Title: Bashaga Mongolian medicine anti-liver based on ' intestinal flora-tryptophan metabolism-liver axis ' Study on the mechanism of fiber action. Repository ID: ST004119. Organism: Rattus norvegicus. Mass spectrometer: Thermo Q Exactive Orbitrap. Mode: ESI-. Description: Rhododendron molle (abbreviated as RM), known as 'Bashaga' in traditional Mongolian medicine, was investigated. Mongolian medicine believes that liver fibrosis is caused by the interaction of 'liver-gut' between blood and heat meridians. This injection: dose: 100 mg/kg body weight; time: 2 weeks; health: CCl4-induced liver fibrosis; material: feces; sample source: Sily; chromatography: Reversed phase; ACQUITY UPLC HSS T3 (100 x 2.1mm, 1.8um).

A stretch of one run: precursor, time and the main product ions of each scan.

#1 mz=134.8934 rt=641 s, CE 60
top [above 50% of base peak] at m/z 99.924.
high [20-50%] at m/z 134.893.
mid [5-20%] at m/z 100.924.

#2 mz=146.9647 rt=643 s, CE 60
top [above 50% of base peak] at m/z 61.987.

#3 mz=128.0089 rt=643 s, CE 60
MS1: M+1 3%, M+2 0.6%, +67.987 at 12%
top [above 50% of base peak] at m/z 53.136,61.649,81.761,89.790,92.340,92.345,99.069,101.852.

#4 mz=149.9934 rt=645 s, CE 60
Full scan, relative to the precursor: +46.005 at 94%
top [above 50% of base peak] at m/z 61.987,62.552,79.290,83.210,107.821,118.899,127.333.

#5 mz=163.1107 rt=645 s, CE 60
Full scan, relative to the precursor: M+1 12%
top [above 50% of base peak] at m/z 61.987,92.342,116.920.
high [20-50%] at m/z 94.444,138.266,155.019.

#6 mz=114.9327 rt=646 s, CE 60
top [above 50% of base peak] at m/z 99.924.
mid [5-20%] at m/z 97.930.

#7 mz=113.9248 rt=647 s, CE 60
top [above 50% of base peak] at m/z 97.930.
mid [5-20%] at m/z 113.925.

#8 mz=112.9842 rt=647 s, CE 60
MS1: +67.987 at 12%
top [above 50% of base peak] at m/z 97.930.

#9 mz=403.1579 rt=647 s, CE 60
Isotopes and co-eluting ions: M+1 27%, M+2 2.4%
top [above 50% of base peak] at m/z 99.924.
high [20-50%] at m/z 116.927.
mid [5-20%] at m/z 100.924,100.932,115.919.

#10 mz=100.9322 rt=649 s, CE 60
top [above 50% of base peak] at m/z 99.924.
mid [5-20%] at m/z 100.924,100.932.
low [below 5%] at m/z 100.959.

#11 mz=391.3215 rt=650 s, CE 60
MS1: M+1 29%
top [above 50% of base peak] at m/z 58.484,76.893,87.255,103.398,205.098,214.553,276.465,337.670.

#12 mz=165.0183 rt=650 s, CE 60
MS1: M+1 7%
top [above 50% of base peak] at m/z 52.181,61.644,63.784,67.434,74.573,132.533,137.047.
